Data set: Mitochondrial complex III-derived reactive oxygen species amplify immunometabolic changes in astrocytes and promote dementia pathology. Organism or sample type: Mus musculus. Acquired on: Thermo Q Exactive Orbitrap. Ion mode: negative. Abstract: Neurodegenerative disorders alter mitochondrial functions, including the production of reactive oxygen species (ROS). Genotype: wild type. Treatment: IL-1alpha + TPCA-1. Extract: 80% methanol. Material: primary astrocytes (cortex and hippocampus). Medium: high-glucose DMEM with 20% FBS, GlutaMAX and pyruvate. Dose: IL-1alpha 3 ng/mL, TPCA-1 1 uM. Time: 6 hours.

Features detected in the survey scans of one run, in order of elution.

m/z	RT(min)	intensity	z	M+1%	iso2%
361.007	9.61	2.9e4	-	-	-
198.975	9.61	2.9e4	-	-	-
441.026	9.61	2.8e4	-	-	-
125.024	9.63	4.0e5	-	-	-
261.046	9.63	3.2e5	1	13	19
321.080	9.63	1.9e5	-	-	-
342.966	9.63	5.0e4	-	-	-
183.041	9.63	2.8e4	-	-	-
164.038	9.65	2.7e5	-	-	-
156.991	9.65	2.5e5	-	-	-
275.054	9.65	2.4e5	-	-	-
139.984	9.65	1.8e5	-	-	-
403.070	9.65	1.3e5	-	-	-
153.017	9.65	1.3e5	-	-	-
260.963	9.65	1.1e5	-	-	-
201.038	9.65	9.2e4	-	-	-
258.982	9.65	8.6e4	-	-	-
307.084	9.65	8.4e4	-	-	-
425.052	9.65	7.9e4	-	-	-
278.981	9.65	7.7e4	-	-	-
217.021	9.65	6.9e4	-	-	-
397.115	9.65	6.4e4	-	-	-
138.031	9.65	6.0e4	-	-	-
171.027	9.65	5.8e4	-	-	-
381.005	9.65	5.7e4	-	-	-
196.028	9.65	5.7e4	-	-	-
231.036	9.65	5.3e4	-	-	-
173.056	9.65	5.2e4	-	-	-
403.083	9.65	4.6e4	-	-	-
744.819	9.65	4.5e4	-	-	-
140.072	9.65	3.5e4	-	-	-
238.994	9.65	3.3e4	-	-	-
118.041	9.65	3.1e4	-	-	-
137.986	9.67	2.8e5	-	-	-
344.102	9.67	2.5e5	1	15	-
463.093	9.67	2.4e5	1	25	-
300.039	9.67	1.8e5	-	-	-
179.046	9.67	1.8e5	-	-	-
187.097	9.67	1.7e5	-	-	-
282.033	9.67	1.2e5	-	-	-
360.131	9.67	1.1e5	-	-	-
217.019	9.67	1.0e5	-	-	-
359.036	9.67	9.5e4	-	-	-
260.974	9.67	9.0e4	-	-	-
359.023	9.67	7.7e4	-	-	-
146.082	9.67	7.5e4	-	-	-
326.145	9.67	6.7e4	-	-	-
462.097	9.67	6.4e4	-	-	-
302.072	9.67	6.4e4	-	-	-
427.125	9.67	6.2e4	-	-	-
194.946	9.67	5.7e4	-	-	-
337.054	9.67	4.0e4	-	-	-
243.048	9.67	4.0e4	-	-	-
208.065	9.67	3.5e4	-	-	-
188.093	9.67	2.9e4	-	-	-
293.068	9.69	6.9e4	-	-	-
78.959	9.69	5.4e4	-	-	-
135.031	9.69	3.7e4	-	-	-
136.991	9.71	5.2e4	-	-	-
436.075	9.71	4.7e4	-	-	-
374.075	9.73	4.0e4	-	-	-
458.128	9.75	3.7e5	1	24	18
253.009	9.75	2.6e5	-	-	-
285.082	9.75	2.6e5	-	-	-
217.119	9.75	1.8e5	-	-	-
216.099	9.75	1.6e5	-	-	-
480.123	9.75	1.5e5	-	-	-
274.177	9.75	1.3e5	-	-	-
132.066	9.75	1.2e5	-	-	-
211.039	9.75	1.1e5	-	-	-
655.222	9.75	1.0e5	-	-	-
454.240	9.75	9.7e4	-	-	-
835.283	9.75	8.4e4	-	-	-
349.161	9.75	8.3e4	-	-	-
540.131	9.75	7.9e4	-	-	-
222.044	9.75	7.8e4	-	-	-
383.167	9.75	7.6e4	-	-	-
338.098	9.75	6.0e4	-	-	-
414.093	9.75	5.3e4	-	-	-
169.062	9.75	5.1e4	-	-	-
284.125	9.75	4.6e4	-	-	-
215.055	9.75	2.7e4	-	-	-
88.040	9.77	4.0e5	-	-	-
134.036	9.77	3.5e4	-	-	-
308.073	9.79	3.4e4	-	-	-
179.048	9.81	3.3e5	-	-	-
212.023	9.81	3.0e5	-	-	-
203.103	9.81	2.5e5	-	-	-
179.062	9.81	1.9e5	-	-	-
89.021	9.81	1.3e5	-	-	-
99.045	9.81	1.2e5	-	-	-
397.182	9.81	6.4e4	-	-	-
912.320	9.81	5.4e4	-	-	-
89.020	9.81	5.2e4	-	-	-
143.029	9.81	4.9e4	-	-	-
693.260	9.81	4.1e4	-	-	-
153.019	9.81	3.6e4	-	-	-
129.013	9.81	3.3e4	-	-	-
753.282	9.83	2.8e5	1	25	-
300.075	9.83	6.1e4	-	-	-
182.063	9.83	4.6e4	-	-	-
316.135	9.85	1.8e5	-	-	-
319.091	9.85	1.6e5	-	-	-
316.131	9.85	1.5e5	-	-	-
318.095	9.85	1.4e5	-	-	-
244.084	9.85	8.7e4	-	-	-
291.027	9.85	8.3e4	-	-	-
325.161	9.85	5.9e4	-	-	-
832.298	9.85	5.4e4	-	-	-
316.141	9.85	4.9e4	-	-	-
168.043	9.85	4.9e4	-	-	-
376.137	9.85	4.2e4	-	-	-
219.051	9.85	2.8e4	-	-	-
391.021	9.87	8.7e4	-	-	-
316.100	9.87	8.5e4	-	-	-
79.031	9.87	6.6e4	-	-	-
830.321	9.89	1.6e5	-	-	-
171.006	9.91	3.5e5	-	-	-
294.069	9.91	2.8e5	-	-	-
161.056	9.91	2.5e5	-	-	-
308.098	9.91	2.4e5	-	-	-
644.267	9.91	2.2e5	-	-	-
141.980	9.91	1.9e5	-	-	-
341.120	9.91	1.5e5	-	-	-
346.126	9.91	1.4e5	-	-	-
239.115	9.91	1.3e5	-	-	-
290.088	9.91	1.1e5	-	-	-
220.082	9.91	9.3e4	-	-	-
239.140	9.91	8.5e4	-	-	-
171.077	9.91	7.8e4	-	-	-
202.029	9.91	7.6e4	-	-	-
171.041	9.91	7.5e4	-	-	-
381.187	9.91	7.1e4	-	-	-
901.367	9.91	6.7e4	-	-	-
371.119	9.91	6.5e4	-	-	-
283.068	9.91	6.4e4	-	-	-
91.778	9.91	6.2e4	-	-	-
145.039	9.91	5.7e4	-	-	-
171.139	9.91	5.7e4	-	-	-
120.012	9.91	4.9e4	-	-	-
283.102	9.91	4.8e4	-	-	-
119.038	9.91	3.9e4	-	-	-
211.082	9.93	3.4e5	-	-	-
354.072	9.93	3.0e5	-	-	-
114.019	9.93	2.8e5	-	-	-
267.072	9.93	1.6e5	-	-	-
824.328	9.93	7.9e4	-	-	-
293.076	9.93	5.5e4	-	-	-
156.998	9.93	3.8e4	-	-	-
212.065	9.95	3.7e5	-	-	-
179.048	9.95	3.3e5	-	-	-
283.113	9.95	2.7e5	-	-	-
322.082	9.95	2.5e5	-	-	-
342.119	9.95	1.9e5	-	-	-
469.168	9.95	1.8e5	-	-	-
127.051	9.95	1.6e5	-	-	-
328.116	9.95	1.6e5	-	-	-
162.041	9.95	1.1e5	-	-	-
189.077	9.95	7.8e4	-	-	-
166.062	9.95	7.7e4	-	-	-
114.936	9.95	6.5e4	-	-	-
169.098	9.95	6.4e4	-	-	-
101.020	9.95	6.3e4	-	-	-
179.040	9.95	5.1e4	-	-	-
179.066	9.97	1.3e5	-	-	-
222.062	9.99	2.7e4	-	-	-
271.102	10.02	2.1e5	-	-	-
247.059	10.02	9.3e4	-	-	-
165.055	10.02	7.1e4	-	-	-
411.165	10.04	3.4e5	-	-	-
243.055	10.04	3.1e5	-	-	-
307.113	10.04	3.0e5	-	-	-
295.102	10.04	2.8e5	-	-	-
118.045	10.04	2.7e5	-	-	-
259.091	10.04	2.3e5	-	-	-
118.017	10.04	1.6e5	-	-	-
118.058	10.04	1.3e5	-	-	-
298.091	10.04	1.3e5	-	-	-
189.077	10.04	1.2e5	-	-	-
345.142	10.04	1.2e5	-	-	-
399.131	10.04	9.6e4	-	-	-
330.140	10.04	9.5e4	-	-	-
147.020	10.04	9.2e4	-	-	-
250.021	10.04	8.3e4	-	-	-
259.004	10.04	7.6e4	-	-	-
118.059	10.04	7.6e4	-	-	-
486.164	10.04	6.9e4	-	-	-
145.039	10.04	6.2e4	-	-	-
297.978	10.04	5.8e4	-	-	-
118.039	10.04	3.7e4	-	-	-
226.065	10.04	3.1e4	-	-	-
179.049	10.06	3.5e5	-	-	-
146.045	10.06	1.5e5	-	-	-
121.039	10.06	1.1e5	-	-	-
161.036	10.06	5.3e4	-	-	-
309.131	10.08	3.8e5	-	-	-
83.014	10.08	3.4e5	-	-	-
179.064	10.08	2.9e5	-	-	-
136.051	10.08	2.5e5	-	-	-
319.099	10.08	2.5e5	1	15	12
228.064	10.08	2.0e5	-	-	-
635.253	10.08	2.0e5	-	-	-
278.036	10.08	1.7e5	1	19	-
252.039	10.08	1.7e5	-	-	-
132.038	10.08	1.7e5	-	-	-
200.041	10.08	1.6e5	-	-	-
305.103	10.08	1.5e5	-	-	-
202.083	10.08	1.5e5	-	-	-
124.004	10.08	1.4e5	-	-	-
549.173	10.08	1.4e5	-	-	-
144.066	10.08	1.3e5	-	-	-
135.037	10.08	1.2e5	-	-	-
74.530	10.08	1.2e5	-	-	-
329.040	10.08	1.0e5	-	-	-
258.982	10.08	1.0e5	-	-	-
430.156	10.08	9.8e4	-	-	-
238.093	10.08	9.6e4	-	-	-
216.027	10.08	9.5e4	-	-	-
503.141	10.08	9.0e4	-	-	-
179.118	10.08	8.8e4	-	-	-
104.035	10.08	8.7e4	-	-	-
176.009	10.08	8.6e4	-	-	-
185.082	10.08	8.1e4	-	-	-
215.092	10.08	7.4e4	-	-	-
106.041	10.08	7.4e4	-	-	-
437.113	10.08	4.2e4	-	-	-
135.020	10.08	4.1e4	-	-	-
555.202	10.10	2.0e5	-	-	-
207.051	10.10	1.9e5	-	-	-
355.111	10.10	1.5e5	-	-	-
176.044	10.10	1.4e5	-	-	-
519.190	10.10	1.2e5	-	-	-
779.291	10.10	8.0e4	-	-	-
288.055	10.10	7.6e4	-	-	-
366.119	10.10	5.4e4	-	-	-
108.057	10.10	4.4e4	-	-	-
242.103	10.10	3.8e4	-	-	-
73.029	10.12	3.8e5	-	-	-
97.029	10.12	1.9e5	-	-	-
91.029	10.12	1.6e5	-	-	-
119.030	10.12	9.7e4	-	-	-
178.994	10.12	7.1e4	-	-	-
151.051	10.12	6.4e4	-	-	-
137.036	10.14	3.6e5	-	-	-
558.214	10.14	2.4e5	-	-	-
170.043	10.14	2.1e5	-	-	-
107.035	10.14	1.7e5	-	-	-
566.200	10.14	1.4e5	-	-	-
282.057	10.14	1.2e5	-	-	-
81.034	10.14	1.0e5	-	-	-
391.020	10.14	8.8e4	-	-	-
370.112	10.14	7.2e4	-	-	-
188.093	10.14	6.9e4	-	-	-
414.128	10.14	3.5e4	-	-	-
94.540	10.14	3.4e4	-	-	-
333.059	10.14	3.3e4	-	-	-
176.035	10.14	3.2e4	-	-	-
260.062	10.16	3.5e5	-	-	-
230.052	10.16	2.3e5	-	-	-
466.167	10.16	2.1e5	-	-	-
89.021	10.16	1.5e5	-	-	-
276.039	10.16	1.4e5	-	-	-
236.052	10.16	1.4e5	-	-	-
126.028	10.16	9.8e4	-	-	-
163.049	10.16	9.5e4	-	-	-
153.017	10.16	9.2e4	-	-	-
141.004	10.16	8.9e4	-	-	-
401.102	10.16	8.6e4	-	-	-
318.068	10.16	8.1e4	-	-	-
223.071	10.16	6.4e4	-	-	-
168.030	10.16	4.6e4	-	-	-
391.121	10.16	4.6e4	-	-	-
178.072	10.16	4.1e4	-	-	-
350.094	10.16	3.5e4	-	-	-
89.002	10.16	3.3e4	-	-	-
180.066	10.18	2.3e5	-	-	-
238.093	10.18	1.9e5	-	-	-
270.003	10.18	1.7e5	-	-	-
269.088	10.18	1.7e5	-	-	-
99.045	10.18	1.6e5	-	-	-
365.051	10.18	1.6e5	-	-	-
156.912	10.18	8.9e4	-	-	-
95.025	10.18	8.3e4	-	-	-
299.029	10.18	7.5e4	-	-	-
170.997	10.20	2.4e5	-	-	-
555.153	10.20	1.4e5	-	-	-
407.166	10.20	9.9e4	-	-	-
232.065	10.20	9.8e4	-	-	-
237.061	10.20	7.7e4	-	-	-
112.051	10.20	7.1e4	-	-	-
271.998	10.20	7.0e4	-	-	-
554.157	10.20	6.7e4	-	-	-
152.035	10.20	6.6e4	-	-	-
329.108	10.20	5.7e4	-	-	-
258.047	10.20	4.4e4	-	-	-
152.996	10.22	3.4e5	-	-	-
137.986	10.22	2.7e5	-	-	-
123.009	10.22	2.6e5	-	-	-
111.009	10.22	2.4e5	-	-	-
374.112	10.22	2.2e5	-	-	-
324.093	10.22	2.0e5	-	-	-
321.080	10.22	1.5e5	-	-	-
187.109	10.22	1.3e5	-	-	-
88.043	10.22	1.3e5	-	-	-
274.021	10.22	1.3e5	-	-	-
103.004	10.22	1.2e5	-	-	-
342.065	10.22	1.2e5	-	-	-
344.072	10.22	1.1e5	-	-	-
115.029	10.22	1.1e5	-	-	-
498.109	10.22	1.0e5	-	-	-
267.072	10.22	9.9e4	-	-	-
260.980	10.22	9.9e4	-	-	-
417.187	10.22	9.5e4	-	-	-
311.098	10.22	9.1e4	-	-	-
177.078	10.22	8.4e4	-	-	-
117.929	10.22	8.3e4	-	-	-
180.066	10.22	8.1e4	-	-	-
119.039	10.22	7.9e4	-	-	-
132.066	10.22	7.6e4	-	-	-
157.050	10.22	7.4e4	-	-	-
380.104	10.22	6.8e4	-	-	-
145.014	10.22	6.4e4	-	-	-
113.028	10.22	6.2e4	-	-	-
490.976	10.22	6.0e4	-	-	-
239.140	10.22	5.8e4	-	-	-
285.064	10.24	4.1e5	-	-	-
133.014	10.24	3.7e5	-	-	-
161.056	10.24	3.1e5	-	-	-
99.009	10.24	2.6e5	-	-	-
203.056	10.24	2.3e5	-	-	-
420.118	10.24	2.1e5	-	-	-
182.032	10.24	2.0e5	-	-	-
211.001	10.24	1.6e5	-	-	-
150.049	10.24	1.4e5	-	-	-
223.020	10.24	1.4e5	-	-	-
309.061	10.24	1.4e5	-	-	-
167.013	10.24	1.4e5	-	-	-
403.555	10.24	1.4e5	-	-	-
509.152	10.24	1.2e5	-	-	-
166.013	10.24	1.2e5	-	-	-
127.004	10.24	1.1e5	-	-	-
109.011	10.24	1.1e5	-	-	-
110.025	10.24	1.1e5	-	-	-
320.092	10.24	1.0e5	-	-	-
123.056	10.24	9.4e4	-	-	-
157.014	10.24	9.0e4	-	-	-
202.072	10.24	8.6e4	-	-	-
121.031	10.24	8.5e4	-	-	-
201.038	10.24	7.2e4	-	-	-
149.024	10.24	6.0e4	-	-	-
118.023	10.24	5.8e4	-	-	-
161.037	10.24	5.5e4	-	-	-
203.030	10.24	3.9e4	-	-	-
95.976	10.26	3.8e5	-	-	-
179.049	10.26	2.2e5	-	-	-
347.084	10.26	2.1e5	-	-	-
159.030	10.26	2.0e5	-	-	-
89.027	10.26	1.4e5	-	-	-
272.018	10.26	1.2e5	-	-	-
167.028	10.26	1.1e5	-	-	-
86.025	10.26	1.1e5	-	-	-
94.981	10.26	1.1e5	-	-	-
281.977	10.26	9.8e4	-	-	-
156.001	10.26	9.7e4	-	-	-
163.025	10.26	9.5e4	-	-	-
445.082	10.26	7.6e4	-	-	-
205.989	10.26	7.6e4	-	-	-
139.017	10.26	6.6e4	-	-	-
115.076	10.26	6.3e4	-	-	-
164.035	10.26	6.3e4	-	-	-
367.067	10.26	6.2e4	-	-	-
127.040	10.26	6.1e4	-	-	-
128.037	10.26	5.9e4	-	-	-
371.119	10.26	5.6e4	-	-	-
136.991	10.26	4.8e4	-	-	-
156.998	10.26	4.4e4	-	-	-
227.971	10.28	2.9e5	-	-	-
255.009	10.28	2.2e5	-	-	-
278.981	10.28	2.0e5	-	-	-
159.066	10.28	1.6e5	-	-	-
353.089	10.28	1.2e5	-	-	-
301.058	10.28	1.1e5	-	-	-
322.090	10.28	8.8e4	-	-	-
219.051	10.28	5.8e4	-	-	-
352.093	10.28	5.2e4	-	-	-
129.092	10.28	4.6e4	-	-	-
116.972	10.30	1.9e5	-	-	-
212.021	10.30	1.9e5	-	-	-
140.072	10.30	1.0e5	-	-	-
221.025	10.30	9.3e4	-	-	-
365.135	10.30	5.8e4	-	-	-
100.040	10.30	4.9e4	-	-	-
165.030	10.30	4.6e4	-	-	-
503.142	10.30	4.1e4	-	-	-
243.966	10.32	2.4e5	-	-	-
436.111	10.32	1.6e5	-	-	-
140.035	10.32	1.4e5	-	-	-
479.116	10.32	1.0e5	-	-	-
184.061	10.32	9.5e4	-	-	-
138.031	10.32	8.4e4	-	-	-
